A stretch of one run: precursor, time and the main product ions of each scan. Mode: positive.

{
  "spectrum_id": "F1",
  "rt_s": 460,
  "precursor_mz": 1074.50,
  "peak_mz": [740.2816, 824.2978, 869.3151, 870.3432, 871.3582, 926.3543, 927.3591, 1050.9448, 1054.5955, 1055.5281, 1056.3831, 1056.6001, 1057.6110, 1060.6443, 1062.6458, 1070.1244, 1070.6172, 1072.5942],
  "rel_int": [92, 68, 100, 61, 56, 54, 36, 38, 69, 38, 35, 38, 33, 41, 37, 41, 35, 35]
}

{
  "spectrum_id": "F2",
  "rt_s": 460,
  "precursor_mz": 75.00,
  "peak_mz": [53.0013, 53.0385, 55.0513, 56.0511, 56.9654, 58.0298, 59.0504, 60.0481, 60.0831, 61.0254, 61.0392, 65.0384, 69.0435, 70.0621, 72.0442, 72.0793],
  "rel_int": [17, 9, 4, 3, 2, 2, 100, 14, 2, 5, 6, 5, 12, 16, 7, 9]
}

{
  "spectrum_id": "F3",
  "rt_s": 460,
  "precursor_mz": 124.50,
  "peak_mz": [58.0656, 59.0485, 59.0722, 65.0399, 67.0541, 70.0669, 72.0801, 73.0643, 77.0399, 79.0531, 91.0539, 108.0832, 109.0135, 114.0917, 116.0596, 118.0862, 121.0313, 122.1005],
  "rel_int": [64, 47, 20, 18, 15, 13, 13, 26, 13, 24, 18, 13, 12, 13, 10, 100, 19, 10]
}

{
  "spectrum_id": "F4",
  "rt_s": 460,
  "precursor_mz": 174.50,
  "peak_mz": [59.0505, 65.0393, 70.0668, 73.0647, 77.0396, 79.0561, 91.0550, 93.0692, 105.0347, 107.0496, 107.0861, 115.0560, 133.0684, 135.0465, 149.0254, 151.1121, 157.0966, 162.1154],
  "rel_int": [38, 39, 44, 54, 70, 42, 46, 45, 78, 47, 35, 36, 52, 37, 100, 36, 35, 91]
}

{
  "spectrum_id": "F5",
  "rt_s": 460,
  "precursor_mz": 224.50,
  "peak_mz": [59.0571, 91.0564, 93.0709, 100.0770, 129.0674, 134.0626, 145.1030, 149.0245, 159.0665, 160.0757, 165.0571, 188.0733, 205.1595, 206.1643, 207.1731, 216.1592, 217.1071, 220.1802],
  "rel_int": [24, 34, 34, 98, 25, 22, 28, 100, 32, 39, 30, 46, 94, 28, 28, 96, 23, 27]
}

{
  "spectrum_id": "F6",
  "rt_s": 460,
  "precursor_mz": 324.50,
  "peak_mz": [59.0517, 111.1146, 130.0628, 133.0857, 149.0232, 178.0889, 199.1687, 235.1480, 283.1778, 289.1156, 297.1709, 301.1475, 302.1247, 303.1300, 316.2159, 317.1195, 321.1339, 322.2189],
  "rel_int": [43, 43, 96, 65, 46, 52, 53, 42, 75, 70, 67, 100, 50, 69, 51, 55, 56, 62]
}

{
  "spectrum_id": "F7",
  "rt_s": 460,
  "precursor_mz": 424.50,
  "peak_mz": [86.0608, 87.0451, 89.0603, 103.0399, 131.0717, 133.0872, 134.0905, 177.1138, 221.1394, 265.1682, 327.2038, 371.2307, 401.2560, 409.1837, 415.2556, 416.2609, 417.2571, 419.7609],
  "rel_int": [4, 5, 31, 5, 4, 54, 6, 26, 9, 5, 8, 6, 4, 6, 100, 36, 8, 4]
}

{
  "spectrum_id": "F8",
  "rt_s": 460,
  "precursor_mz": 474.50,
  "peak_mz": [133.0872, 341.0225, 429.0892, 445.1238, 446.1243, 451.2178, 453.2126, 454.2184, 455.2385, 456.2451, 457.2349, 459.2992, 460.2431, 460.3115, 467.1942, 468.1938, 469.1983, 472.2780],
  "rel_int": [3, 5, 3, 4, 2, 6, 100, 33, 33, 10, 3, 3, 3, 3, 13, 3, 4, 10]
}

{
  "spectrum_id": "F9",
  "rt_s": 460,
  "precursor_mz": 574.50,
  "peak_mz": [550.2676, 550.7615, 551.2514, 553.2374, 555.2853, 556.3254, 557.2767, 558.2471, 559.2556, 560.3223, 561.2490, 561.3094, 562.3121, 565.2900, 569.2375, 570.3662, 571.2604, 572.2780],
  "rel_int": [37, 57, 49, 31, 29, 44, 52, 78, 31, 92, 39, 35, 34, 38, 65, 43, 100, 30]
}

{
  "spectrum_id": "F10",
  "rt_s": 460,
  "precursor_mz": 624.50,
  "peak_mz": [355.0708, 605.3380, 606.3362, 608.3438, 610.1840, 610.3530, 611.1850, 611.3577, 612.1843, 612.3195, 613.2502, 613.2935, 614.3454, 615.2630, 616.3488, 619.3201, 620.3423, 622.3593],
  "rel_int": [50, 82, 46, 43, 92, 100, 60, 32, 39, 79, 32, 56, 41, 29, 33, 53, 41, 85]
}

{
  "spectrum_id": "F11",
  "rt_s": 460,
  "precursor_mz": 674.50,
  "peak_mz": [649.3640, 652.3553, 653.3828, 654.3410, 655.2715, 655.3481, 656.3589, 657.2728, 658.2751, 659.2778, 663.3533, 664.3588, 666.3749, 667.4017, 668.3652, 669.3717, 671.3269, 672.3254],
  "rel_int": [34, 63, 38, 25, 18, 17, 27, 100, 37, 40, 50, 32, 97, 59, 65, 18, 97, 18]
}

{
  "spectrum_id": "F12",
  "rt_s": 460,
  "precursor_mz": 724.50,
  "peak_mz": [685.4324, 686.4365, 701.3029, 702.3103, 704.3517, 705.4257, 706.3920, 707.4163, 708.4154, 709.4229, 710.4145, 711.4195, 712.4071, 714.3933, 715.8911, 717.3162, 721.3846, 722.3857],
  "rel_int": [35, 19, 34, 17, 14, 12, 12, 100, 53, 32, 25, 20, 17, 12, 12, 17, 23, 13]
}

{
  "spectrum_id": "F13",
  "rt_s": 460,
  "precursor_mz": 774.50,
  "peak_mz": [750.4152, 751.4346, 753.4037, 753.4670, 754.4140, 755.3964, 757.4391, 758.2372, 761.3231, 763.4169, 764.4243, 765.4022, 766.3804, 767.4206, 768.4102, 769.3678, 769.4433, 770.4255],
  "rel_int": [29, 38, 81, 25, 54, 30, 23, 22, 25, 37, 34, 90, 34, 100, 60, 20, 24, 21]
}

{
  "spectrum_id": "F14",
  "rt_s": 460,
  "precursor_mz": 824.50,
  "peak_mz": [794.4791, 796.5049, 803.2962, 803.3848, 805.3656, 806.4597, 808.4976, 809.5014, 810.4738, 811.4083, 812.4120, 814.3425, 816.4551, 817.4642, 818.4750, 819.4852, 820.4891, 821.3602],
  "rel_int": [21, 36, 20, 20, 28, 20, 57, 32, 21, 20, 29, 20, 43, 19, 100, 46, 31, 21]
}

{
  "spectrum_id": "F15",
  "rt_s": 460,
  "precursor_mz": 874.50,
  "peak_mz": [838.5022, 839.5172, 840.5222, 851.4738, 852.5298, 854.5161, 855.5087, 856.4624, 860.4892, 861.4921, 862.4872, 863.5286, 864.4792, 865.4835, 866.4639, 868.5241, 870.4372, 874.4882],
  "rel_int": [30, 18, 11, 9, 13, 28, 18, 7, 100, 65, 27, 10, 27, 17, 10, 9, 6, 8]
}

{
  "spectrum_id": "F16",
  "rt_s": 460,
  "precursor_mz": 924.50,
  "peak_mz": [890.3754, 902.4980, 903.4500, 904.4506, 905.5048, 906.4017, 906.4806, 908.2399, 908.4897, 909.2819, 909.4948, 910.4401, 910.5095, 914.4321, 920.4601, 921.5225, 922.4967, 924.5092],
  "rel_int": [26, 27, 35, 38, 100, 24, 35, 29, 76, 26, 55, 25, 41, 30, 26, 25, 26, 36]
}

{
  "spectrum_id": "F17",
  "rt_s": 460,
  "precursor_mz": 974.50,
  "peak_mz": [949.5693, 950.5689, 951.5829, 953.5070, 953.8550, 954.1817, 954.5162, 959.5314, 960.5539, 961.5250, 966.5121, 967.1998, 967.5222, 967.8555, 968.1882, 968.5171, 971.5587, 972.5566],
  "rel_int": [11, 16, 11, 12, 15, 14, 11, 13, 18, 11, 7, 12, 15, 22, 10, 10, 100, 70]
}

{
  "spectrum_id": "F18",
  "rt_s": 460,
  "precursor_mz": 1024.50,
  "peak_mz": [1000.6030, 1000.8199, 1002.4766, 1002.5279, 1003.5460, 1004.5821, 1005.5438, 1006.5433, 1007.5413, 1008.5327, 1009.5275, 1017.5209, 1017.5896, 1018.5741, 1019.5769, 1020.5550, 1021.5221, 1022.5298],
  "rel_int": [12, 7, 17, 12, 65, 36, 100, 62, 32, 10, 11, 8, 9, 10, 23, 20, 16, 9]
}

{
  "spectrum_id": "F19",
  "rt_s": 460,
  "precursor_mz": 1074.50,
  "peak_mz": [740.2863, 741.2850, 852.2972, 869.3314, 870.3380, 871.3342, 926.3500, 1051.3739, 1053.5364, 1055.2515, 1056.6038, 1057.6046, 1060.6411, 1065.4329, 1067.1392, 1070.6382, 1071.6254, 1072.6001],
  "rel_int": [100, 31, 22, 92, 42, 24, 40, 32, 24, 20, 40, 46, 24, 24, 40, 38, 52, 42]
}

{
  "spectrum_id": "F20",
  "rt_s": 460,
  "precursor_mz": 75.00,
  "peak_mz": [51.0223, 53.0013, 54.0356, 55.0530, 56.0479, 58.8707, 59.0497, 60.0438, 60.0800, 61.0360, 68.0496, 69.0433, 70.0128, 70.0633, 72.0789, 73.0627],
  "rel_int": [3, 9, 3, 4, 3, 7, 100, 7, 8, 21, 3, 34, 4, 8, 7, 3]
}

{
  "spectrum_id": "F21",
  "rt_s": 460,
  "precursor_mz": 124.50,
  "peak_mz": [55.0550, 57.0697, 58.0660, 59.0493, 59.0728, 65.0394, 67.0545, 72.0819, 73.0647, 77.0385, 79.0558, 91.0549, 93.0618, 117.0621, 118.0869, 119.0870, 121.0291, 122.0985],
  "rel_int": [7, 9, 56, 42, 24, 16, 10, 13, 32, 21, 11, 10, 14, 11, 100, 9, 15, 10]
}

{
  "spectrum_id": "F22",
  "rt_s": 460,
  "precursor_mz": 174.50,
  "peak_mz": [59.0510, 70.0655, 73.0656, 77.0393, 84.9602, 93.0713, 105.0335, 133.0674, 135.0448, 135.1004, 149.0245, 151.1044, 157.0969, 158.0968, 161.1011, 162.1136, 163.0431, 163.1206],
  "rel_int": [22, 25, 30, 21, 18, 29, 28, 29, 46, 20, 62, 19, 33, 20, 21, 100, 30, 21]
}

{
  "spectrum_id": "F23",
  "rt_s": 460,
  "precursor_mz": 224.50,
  "peak_mz": [91.0545, 93.0709, 100.0752, 119.0857, 129.0679, 145.1017, 149.0240, 159.0666, 160.0858, 161.0984, 165.0576, 188.0732, 205.1586, 207.1713, 216.1604, 217.1076, 219.1737, 220.1785],
  "rel_int": [29, 23, 64, 18, 25, 20, 74, 39, 24, 26, 22, 31, 98, 20, 100, 18, 23, 44]
}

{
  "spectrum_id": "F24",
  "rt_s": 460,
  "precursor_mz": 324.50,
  "peak_mz": [89.0584, 130.0645, 131.0705, 133.0873, 177.1126, 265.1200, 283.1766, 289.1196, 297.1868, 301.1418, 303.1456, 304.1341, 305.1435, 311.1715, 313.1205, 317.1245, 321.1327, 322.2145],
  "rel_int": [54, 100, 39, 81, 49, 42, 75, 82, 55, 66, 50, 61, 91, 60, 73, 44, 63, 42]
}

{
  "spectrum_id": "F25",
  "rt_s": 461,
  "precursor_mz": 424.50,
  "peak_mz": [89.0608, 133.0871, 134.0903, 175.0971, 177.1139, 221.1404, 265.1685, 309.1925, 327.2039, 371.2298, 409.1866, 411.2263, 415.2566, 416.2622, 417.2646, 418.2596, 419.7596, 420.2624],
  "rel_int": [25, 50, 4, 4, 28, 10, 6, 5, 7, 9, 7, 5, 100, 44, 12, 3, 7, 5]
}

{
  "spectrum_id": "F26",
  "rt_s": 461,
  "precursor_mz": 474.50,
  "peak_mz": [133.0864, 341.0187, 429.0907, 445.1213, 447.1206, 451.2178, 453.2087, 454.2131, 455.2384, 456.2499, 459.2905, 460.2436, 460.2991, 462.2770, 467.1886, 468.1905, 469.2027, 472.2761],
  "rel_int": [3, 7, 5, 8, 4, 6, 100, 43, 44, 15, 5, 4, 5, 4, 19, 5, 8, 18]
}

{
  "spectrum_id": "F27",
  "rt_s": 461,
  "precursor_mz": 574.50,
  "peak_mz": [133.0865, 543.3049, 550.2675, 550.7661, 551.2137, 552.3131, 556.3442, 557.2487, 558.2520, 558.7521, 560.3317, 561.3278, 562.3154, 564.3209, 565.2934, 569.2388, 571.2622, 572.2655],
  "rel_int": [20, 47, 33, 24, 23, 18, 24, 42, 35, 18, 100, 45, 27, 35, 38, 41, 63, 20]
}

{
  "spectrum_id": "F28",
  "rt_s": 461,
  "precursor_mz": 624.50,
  "peak_mz": [355.0672, 586.3608, 588.3754, 605.3373, 606.3292, 607.3643, 608.3329, 610.1834, 610.3544, 611.1859, 611.3555, 612.1874, 612.3158, 613.3046, 616.3461, 619.3115, 620.3229, 622.3660],
  "rel_int": [54, 28, 35, 68, 47, 24, 39, 72, 100, 55, 26, 26, 58, 38, 29, 48, 44, 75]
}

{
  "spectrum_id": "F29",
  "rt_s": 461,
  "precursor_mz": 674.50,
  "peak_mz": [649.3638, 650.3749, 652.3595, 653.3704, 654.3455, 657.2816, 658.2913, 659.2871, 662.3414, 663.3602, 664.3781, 666.3818, 667.4006, 668.3717, 669.3719, 670.3801, 671.3492, 672.3474],
  "rel_int": [43, 33, 59, 27, 33, 90, 33, 34, 14, 59, 26, 100, 70, 37, 21, 22, 58, 15]
}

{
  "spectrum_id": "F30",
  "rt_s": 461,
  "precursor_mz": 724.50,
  "peak_mz": [685.4285, 686.4276, 687.4290, 697.4241, 698.4302, 699.4346, 701.2870, 703.3227, 704.3301, 707.4126, 708.4144, 709.4158, 710.4072, 711.4044, 712.3956, 720.3749, 721.3914, 722.3718],
  "rel_int": [76, 41, 20, 22, 22, 16, 47, 30, 14, 100, 53, 30, 35, 29, 18, 14, 21, 17]
}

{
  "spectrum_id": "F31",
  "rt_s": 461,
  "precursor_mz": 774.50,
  "peak_mz": [727.4376, 751.4204, 753.3989, 754.4033, 754.4489, 757.2948, 757.4232, 758.2247, 758.4283, 759.3410, 761.3320, 763.4286, 764.4499, 765.4017, 766.4020, 767.4253, 768.4376, 770.3685],
  "rel_int": [29, 41, 100, 30, 28, 26, 40, 31, 28, 33, 31, 45, 50, 94, 47, 100, 42, 25]
}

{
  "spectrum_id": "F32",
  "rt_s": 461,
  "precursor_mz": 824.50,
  "peak_mz": [794.4762, 795.4791, 796.4865, 797.4949, 805.3325, 807.4413, 808.4859, 809.4985, 810.4990, 811.4629, 814.4009, 816.4612, 817.4483, 818.4784, 819.4832, 820.4811, 821.3394, 821.4776],
  "rel_int": [28, 16, 25, 34, 22, 16, 66, 60, 26, 22, 27, 36, 21, 100, 43, 32, 21, 18]
}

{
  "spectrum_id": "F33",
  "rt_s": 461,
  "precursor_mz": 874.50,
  "peak_mz": [838.5129, 839.5134, 840.5157, 850.4494, 851.4784, 853.5242, 854.5058, 855.5135, 856.4889, 860.4941, 861.3616, 861.4974, 862.4941, 863.4830, 864.4681, 865.4763, 866.4406, 874.5107],
  "rel_int": [30, 19, 10, 7, 9, 8, 22, 16, 9, 100, 7, 51, 29, 6, 32, 16, 8, 11]
}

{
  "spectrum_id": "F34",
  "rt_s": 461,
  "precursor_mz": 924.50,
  "peak_mz": [838.5292, 903.4486, 904.4358, 904.5114, 905.4397, 905.5032, 906.5057, 907.5656, 908.4690, 908.5146, 909.4864, 910.4968, 910.6369, 911.5032, 914.4526, 917.4839, 920.5298, 921.4026],
  "rel_int": [41, 44, 59, 43, 53, 100, 68, 68, 76, 81, 92, 79, 40, 60, 39, 39, 56, 49]
}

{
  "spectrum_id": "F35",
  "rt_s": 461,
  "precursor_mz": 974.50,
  "peak_mz": [950.5793, 951.5912, 953.5222, 953.8533, 954.1863, 954.5303, 959.5546, 961.5193, 962.5516, 965.5593, 966.5889, 967.1980, 967.5239, 967.8577, 968.1923, 968.5278, 971.5595, 972.5644],
  "rel_int": [22, 17, 21, 31, 22, 16, 27, 28, 15, 11, 10, 22, 28, 17, 11, 16, 100, 94]
}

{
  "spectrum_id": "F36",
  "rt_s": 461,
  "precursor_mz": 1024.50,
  "peak_mz": [1000.6049, 1001.5599, 1002.5487, 1003.5710, 1004.5630, 1004.9479, 1005.5455, 1006.5430, 1007.5632, 1014.5510, 1015.1286, 1016.5624, 1017.4868, 1017.5790, 1019.5583, 1020.5729, 1021.5358, 1022.5773],
  "rel_int": [12, 33, 16, 65, 34, 11, 100, 56, 18, 16, 11, 8, 9, 13, 29, 9, 11, 19]
}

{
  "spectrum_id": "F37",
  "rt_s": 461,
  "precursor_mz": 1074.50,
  "peak_mz": [595.2373, 740.2825, 741.2885, 852.3202, 869.3177, 870.3248, 926.3472, 1054.5693, 1056.6116, 1058.6338, 1060.6453, 1060.8282, 1061.6615, 1061.9370, 1062.6157, 1070.6366, 1071.6420, 1072.6281],
  "rel_int": [37, 76, 27, 49, 99, 29, 29, 40, 100, 46, 88, 43, 35, 24, 37, 77, 37, 79]
}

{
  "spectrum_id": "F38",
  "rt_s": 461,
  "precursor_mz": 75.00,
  "peak_mz": [50.0171, 53.0014, 53.0375, 54.0398, 56.0483, 58.0277, 58.0654, 59.0492, 60.0450, 60.0794, 61.0364, 69.0432, 70.0629, 72.0430, 73.0634],
  "rel_int": [3, 16, 5, 6, 2, 2, 2, 100, 17, 6, 23, 20, 4, 3, 5]
}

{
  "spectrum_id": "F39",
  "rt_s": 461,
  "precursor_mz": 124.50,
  "peak_mz": [55.0555, 58.0661, 59.0505, 59.0724, 65.0394, 70.0670, 72.0804, 73.0650, 77.0394, 79.0549, 91.0555, 93.0602, 106.0666, 108.0832, 109.0730, 118.0872, 121.0315, 122.0977],
  "rel_int": [11, 76, 38, 29, 20, 10, 15, 36, 17, 15, 11, 10, 12, 10, 11, 100, 16, 12]
}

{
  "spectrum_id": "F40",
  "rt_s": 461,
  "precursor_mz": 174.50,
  "peak_mz": [59.0499, 70.0640, 73.0658, 77.0379, 81.0699, 84.0798, 93.0669, 105.0344, 105.0701, 107.0477, 115.0545, 121.0270, 135.0454, 149.0228, 150.0293, 162.1124, 163.0418, 163.1266],
  "rel_int": [42, 35, 49, 27, 23, 27, 30, 39, 24, 23, 27, 23, 52, 75, 22, 100, 28, 38]
}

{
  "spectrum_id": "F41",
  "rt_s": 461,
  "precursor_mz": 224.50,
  "peak_mz": [91.0538, 93.0684, 100.0747, 129.0668, 145.1010, 149.0221, 159.0637, 161.0938, 165.0538, 177.0555, 177.1282, 188.0714, 203.0513, 205.1590, 206.1615, 209.1514, 216.1577, 220.1777],
  "rel_int": [16, 16, 40, 17, 18, 72, 19, 15, 21, 14, 17, 22, 16, 100, 16, 16, 81, 31]
}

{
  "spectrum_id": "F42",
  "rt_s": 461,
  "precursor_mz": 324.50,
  "peak_mz": [111.1178, 130.0635, 133.0899, 147.0793, 174.9925, 177.1149, 197.9314, 199.1703, 283.1720, 289.1201, 297.1917, 301.1404, 303.1198, 303.1556, 304.1319, 317.1120, 319.1362, 321.1343],
  "rel_int": [20, 100, 27, 24, 22, 24, 25, 28, 21, 37, 20, 34, 20, 22, 39, 21, 21, 34]
}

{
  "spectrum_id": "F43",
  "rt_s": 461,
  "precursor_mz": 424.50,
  "peak_mz": [86.0607, 89.0602, 131.0719, 133.0873, 134.0904, 177.1140, 221.1389, 265.1656, 309.1936, 327.2011, 371.2302, 409.1818, 411.2249, 415.2544, 416.2587, 417.2596, 419.7574, 420.2604],
  "rel_int": [4, 25, 4, 46, 4, 25, 9, 7, 4, 7, 7, 7, 4, 100, 39, 10, 8, 5]
}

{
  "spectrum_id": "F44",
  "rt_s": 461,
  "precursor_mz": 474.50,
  "peak_mz": [133.0865, 341.0204, 429.0932, 445.1277, 451.2133, 453.2117, 454.2176, 455.2446, 456.2569, 457.2547, 459.3000, 460.2444, 460.2980, 462.2859, 467.1943, 468.1952, 469.2043, 472.2783],
  "rel_int": [4, 5, 3, 3, 3, 100, 30, 37, 11, 3, 4, 3, 3, 3, 12, 3, 4, 12]
}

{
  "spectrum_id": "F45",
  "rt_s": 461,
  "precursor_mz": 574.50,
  "peak_mz": [133.0860, 543.3040, 544.3008, 550.7688, 551.2129, 555.2867, 556.3382, 557.2604, 558.2579, 560.3311, 561.3170, 562.3303, 565.2834, 566.2900, 569.2421, 570.3048, 570.3655, 571.2632],
  "rel_int": [19, 44, 19, 24, 21, 19, 17, 51, 30, 100, 60, 27, 42, 19, 31, 16, 22, 55]
}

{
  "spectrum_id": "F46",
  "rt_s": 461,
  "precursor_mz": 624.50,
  "peak_mz": [355.0752, 603.7946, 604.3083, 605.3423, 606.3425, 608.3387, 610.1852, 610.3524, 611.1867, 611.3596, 612.1902, 612.3171, 613.2535, 613.3361, 615.2686, 619.3232, 620.3335, 622.3455],
  "rel_int": [36, 41, 38, 64, 33, 42, 56, 100, 50, 39, 37, 59, 33, 42, 58, 45, 50, 79]
}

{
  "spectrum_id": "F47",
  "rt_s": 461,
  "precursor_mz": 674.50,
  "peak_mz": [649.3691, 650.3713, 652.3668, 653.3790, 654.3586, 655.2703, 657.2786, 658.2936, 659.3049, 660.3248, 663.3630, 664.3542, 665.3818, 666.3774, 667.3856, 668.3719, 669.3674, 671.3054],
  "rel_int": [51, 30, 49, 27, 43, 27, 53, 29, 29, 18, 55, 34, 20, 100, 65, 46, 21, 52]
}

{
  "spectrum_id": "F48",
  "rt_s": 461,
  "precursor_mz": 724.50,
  "peak_mz": [685.4244, 686.4316, 697.4301, 701.2934, 702.2994, 703.2837, 705.4028, 707.4079, 708.4115, 709.4230, 710.3969, 711.3806, 712.3867, 713.3992, 715.3854, 717.3014, 721.3925, 722.3825],
  "rel_int": [44, 18, 10, 41, 10, 12, 12, 100, 49, 25, 17, 12, 13, 11, 11, 11, 20, 17]
}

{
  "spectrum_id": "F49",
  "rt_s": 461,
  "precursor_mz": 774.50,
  "peak_mz": [743.4240, 750.4147, 751.4097, 753.4139, 754.3998, 755.4100, 756.4136, 757.4492, 758.2288, 758.4126, 759.3546, 763.4269, 764.4422, 765.3952, 766.4036, 767.4218, 768.4200, 769.4445],
  "rel_int": [20, 24, 33, 100, 60, 25, 20, 18, 21, 15, 15, 33, 26, 72, 35, 67, 45, 21]
}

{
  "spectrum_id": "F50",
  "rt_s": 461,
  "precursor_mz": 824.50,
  "peak_mz": [778.4806, 794.4727, 795.4940, 796.4912, 797.5090, 806.3538, 807.4556, 807.8542, 808.4952, 809.5001, 810.4877, 812.4624, 816.3511, 816.4666, 818.4804, 819.4893, 820.4668, 821.4898],
  "rel_int": [19, 34, 22, 68, 29, 19, 15, 15, 91, 83, 55, 35, 15, 41, 100, 47, 37, 22]
}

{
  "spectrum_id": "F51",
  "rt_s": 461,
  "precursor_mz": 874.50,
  "peak_mz": [838.5032, 839.4986, 840.5103, 850.4788, 851.4691, 852.4988, 854.4947, 855.4983, 858.4805, 860.4890, 861.4879, 862.4911, 863.4834, 864.4731, 865.4625, 866.4706, 870.3876, 874.5054],
  "rel_int": [25, 14, 8, 8, 8, 12, 24, 20, 8, 100, 59, 29, 9, 29, 15, 10, 7, 10]
}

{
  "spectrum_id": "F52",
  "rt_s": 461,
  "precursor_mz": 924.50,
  "peak_mz": [820.4275, 902.4778, 903.4666, 904.4791, 905.5538, 906.2660, 906.4907, 908.5011, 908.9578, 909.2479, 909.5020, 915.4411, 916.4612, 919.4441, 919.5770, 920.5350, 922.0075, 922.4915],
  "rel_int": [20, 24, 24, 48, 50, 34, 100, 60, 31, 34, 40, 22, 27, 30, 23, 29, 45, 19]
}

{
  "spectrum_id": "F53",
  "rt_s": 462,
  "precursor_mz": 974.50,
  "peak_mz": [949.5670, 950.5712, 951.5852, 953.8459, 954.1915, 959.5488, 960.5436, 961.5201, 962.5300, 963.2471, 965.5629, 966.5322, 967.1850, 967.5186, 967.8611, 968.1995, 971.5596, 972.5604],
  "rel_int": [18, 15, 13, 17, 17, 17, 13, 22, 8, 8, 14, 14, 16, 26, 17, 8, 100, 58]
}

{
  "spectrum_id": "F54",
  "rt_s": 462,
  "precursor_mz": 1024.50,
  "peak_mz": [996.1696, 1001.5859, 1003.5674, 1004.5573, 1005.5443, 1006.5508, 1007.5489, 1008.5623, 1008.6414, 1009.5356, 1011.5977, 1015.5062, 1016.5637, 1017.5097, 1017.5584, 1019.5416, 1021.5319, 1022.5185],
  "rel_int": [11, 15, 100, 63, 86, 44, 45, 12, 14, 18, 12, 12, 21, 19, 14, 21, 11, 15]
}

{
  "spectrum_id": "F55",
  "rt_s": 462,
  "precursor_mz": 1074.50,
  "peak_mz": [740.2823, 741.2748, 869.3369, 971.5410, 1054.2603, 1055.5859, 1056.5875, 1057.6255, 1058.3315, 1058.6542, 1058.8829, 1060.6504, 1061.5295, 1061.6509, 1064.3816, 1068.1779, 1070.5928, 1072.6165],
  "rel_int": [100, 26, 60, 26, 25, 36, 29, 55, 26, 51, 36, 37, 36, 55, 33, 33, 94, 50]
}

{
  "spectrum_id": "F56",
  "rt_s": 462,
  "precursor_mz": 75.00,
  "peak_mz": [53.0038, 55.0557, 56.0536, 58.0667, 59.0514, 60.0458, 60.0789, 60.9864, 61.0363, 67.0551, 69.0457, 70.0492, 70.0653, 72.0822, 73.0648],
  "rel_int": [15, 3, 4, 2, 100, 5, 10, 2, 13, 7, 17, 2, 5, 6, 3]
}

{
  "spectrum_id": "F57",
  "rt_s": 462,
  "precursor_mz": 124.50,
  "peak_mz": [55.0547, 56.0512, 58.0649, 59.0491, 59.0727, 65.0382, 72.0818, 73.0656, 77.0370, 89.0592, 91.0532, 107.0700, 114.0909, 117.0540, 118.0863, 119.0859, 121.0276, 122.0977],
  "rel_int": [11, 11, 84, 29, 16, 25, 10, 30, 27, 11, 15, 10, 10, 12, 100, 17, 12, 12]
}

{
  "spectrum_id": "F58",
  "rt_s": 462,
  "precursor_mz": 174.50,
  "peak_mz": [73.0643, 105.0321, 105.0688, 107.0832, 118.0816, 128.0590, 135.0431, 135.1051, 137.1071, 149.0217, 149.1179, 151.1140, 157.0959, 158.0958, 161.0955, 162.1116, 163.0384, 163.1174],
  "rel_int": [22, 26, 26, 26, 22, 26, 46, 32, 21, 100, 21, 27, 34, 21, 36, 76, 35, 29]
}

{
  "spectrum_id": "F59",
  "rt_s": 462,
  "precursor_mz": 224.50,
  "peak_mz": [77.0400, 91.0539, 100.0768, 129.0637, 133.0951, 149.0247, 153.0952, 159.0661, 160.0779, 165.0549, 177.0544, 188.0698, 205.1615, 207.1738, 209.1544, 216.1620, 217.1602, 220.1820],
  "rel_int": [15, 23, 67, 17, 18, 69, 14, 24, 20, 35, 21, 31, 61, 19, 14, 100, 26, 25]
}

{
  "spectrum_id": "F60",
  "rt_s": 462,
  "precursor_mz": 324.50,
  "peak_mz": [89.0599, 129.0657, 130.0649, 133.0880, 197.9271, 265.1768, 269.1676, 271.1165, 283.1737, 287.1617, 289.1139, 295.1835, 301.1492, 304.1366, 305.1573, 315.1830, 317.1301, 318.1253],
  "rel_int": [34, 29, 100, 31, 21, 26, 26, 28, 23, 27, 29, 39, 56, 26, 23, 30, 22, 22]
}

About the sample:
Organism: Homo sapiens
Acquired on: TripleTOF 5600+
Clinical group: NASH with hepatocellular carcinoma
Method: SWATH positive mode
Material: serum
Study: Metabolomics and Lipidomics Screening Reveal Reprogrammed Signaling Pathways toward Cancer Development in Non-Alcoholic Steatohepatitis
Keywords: NASH, HCC, Cancer, Metabolomics
